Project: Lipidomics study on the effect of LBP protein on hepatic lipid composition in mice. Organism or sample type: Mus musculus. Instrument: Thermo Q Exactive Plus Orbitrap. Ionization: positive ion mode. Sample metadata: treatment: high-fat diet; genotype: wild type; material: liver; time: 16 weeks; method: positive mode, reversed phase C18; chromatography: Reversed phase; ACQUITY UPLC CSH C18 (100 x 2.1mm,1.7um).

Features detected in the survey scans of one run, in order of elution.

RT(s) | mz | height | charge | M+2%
595 | 1002.5182 | 2.2e5 | - | -
595 | 940.5480 | 2.0e5 | - | -
595 | 438.3804 | 1.9e5 | - | -
595 | 687.2048 | 1.9e5 | - | -
595 | 237.1859 | 1.7e5 | - | -
595 | 1070.5070 | 1.7e5 | - | -
595 | 267.2329 | 1.5e5 | - | -
595 | 229.1082 | 1.5e5 | - | -
595 | 880.8349 | 1.5e5 | - | -
595 | 327.2179 | 1.3e5 | - | -
595 | 205.1231 | 1.3e5 | - | -
595 | 404.3022 | 1.2e5 | - | -
595 | 297.1709 | 1.2e5 | - | -
595 | 338.3430 | 1.2e5 | - | -
596 | 814.5359 | 7.4e5 | 1 | -
596 | 632.5286 | 5.6e5 | - | -
596 | 820.5854 | 4.0e5 | - | -
596 | 285.2071 | 2.1e5 | - | -
596 | 221.1545 | 1.6e5 | - | -
596 | 385.2965 | 1.2e5 | - | -
596 | 312.2541 | 1.0e5 | - | -
596 | 316.2494 | 9.2e4 | - | -
598 | 744.5932 | 8.4e5 | 1 | -
598 | 768.4968 | 6.8e5 | 1 | -
598 | 381.3167 | 9.5e4 | - | -
599 | 703.4739 | 9.4e5 | 1 | -
599 | 776.5241 | 8.8e5 | 1 | -
599 | 790.5390 | 8.7e5 | 1 | -
599 | 710.5768 | 2.2e5 | - | -
599 | 766.5771 | 2.1e5 | - | -
599 | 304.8956 | 1.5e5 | - | -
601 | 682.5444 | 1.3e6 | 1 | 12
601 | 288.9232 | 4.8e5 | - | -
601 | 794.5137 | 2.4e5 | - | -
601 | 482.4070 | 1.4e5 | - | -
601 | 356.9107 | 9.7e4 | - | -
602 | 998.2936 | 1.6e6 | 1 | 82
602 | 840.5788 | 9.6e5 | 1 | 16
602 | 770.6097 | 5.9e5 | 1 | -
602 | 788.5885 | 3.3e5 | - | -
602 | 792.5934 | 2.2e5 | - | -
602 | 824.7736 | 1.4e5 | - | -
602 | 225.1495 | 8.0e4 | - | -
603 | 892.5283 | 6.9e5 | 1 | -
603 | 886.5137 | 4.0e5 | - | -
603 | 876.5071 | 3.4e5 | - | -
603 | 854.5228 | 3.2e5 | - | -
603 | 816.5182 | 3.1e5 | - | -
603 | 954.5029 | 2.3e5 | - | -
603 | 241.2171 | 1.2e5 | - | -
603 | 258.0986 | 1.2e5 | - | -
603 | 298.2752 | 1.1e5 | - | -
605 | 757.0569 | 1.6e6 | - | -
605 | 1490.1195 | 1.3e6 | - | -
605 | 1468.1377 | 9.8e5 | - | -
605 | 818.5269 | 6.1e5 | - | -
605 | 814.5142 | 5.3e5 | - | -
605 | 746.5684 | 3.3e5 | - | -
605 | 341.2335 | 1.5e5 | - | -
605 | 285.2435 | 1.4e5 | - | -
605 | 343.1553 | 1.1e5 | - | -
606 | 882.6123 | 3.7e5 | - | -
606 | 307.1914 | 1.3e5 | - | -
606 | 329.2700 | 1.2e5 | - | -
606 | 358.2596 | 1.1e5 | - | -
607 | 1516.1340 | 1.6e6 | 1 | 53
607 | 840.5276 | 8.8e5 | 1 | 51
607 | 822.6036 | 5.5e5 | - | -
607 | 820.5883 | 4.5e5 | - | -
607 | 605.5540 | 3.9e5 | - | -
607 | 243.1239 | 1.7e5 | - | -
609 | 844.5421 | 9.9e5 | - | -
609 | 814.0562 | 8.3e5 | - | -
609 | 821.5419 | 7.1e5 | - | -
609 | 860.5155 | 6.2e5 | - | -
609 | 663.4565 | 5.6e5 | - | -
610 | 301.5448 | 1.7e6 | - | -
610 | 1159.3531 | 8.7e5 | - | -
610 | 804.6275 | 8.0e5 | - | -
610 | 1193.3478 | 7.7e5 | - | -
611 | 1187.3694 | 1.6e6 | 2 | -
611 | 760.9506 | 1.5e6 | - | -
611 | 1568.1621 | 1.3e6 | - | -
615 | 818.5716 | 1.4e6 | - | -
615 | 1201.3821 | 9.8e5 | - | -
616 | 822.0953 | 1.7e6 | 2 | -
616 | 757.6252 | 1.7e6 | 1 | -
616 | 1212.8784 | 1.4e6 | - | -
616 | 1238.3886 | 1.4e6 | - | -
616 | 858.6020 | 1.3e6 | 1 | -
616 | 1619.1833 | 1.2e6 | - | -
616 | 783.6388 | 9.6e5 | - | -
618 | 820.5854 | 1.5e6 | 2 | -
618 | 790.5629 | 1.3e6 | 1 | -
618 | 851.5636 | 7.1e5 | - | -
619 | 891.5462 | 2.5e5 | - | -
620 | 609.4553 | 2.9e5 | - | -
621 | 249.1858 | 1.7e5 | - | -
623 | 796.0799 | 4.5e5 | - | -
624 | 818.6100 | 1.1e6 | 1 | -
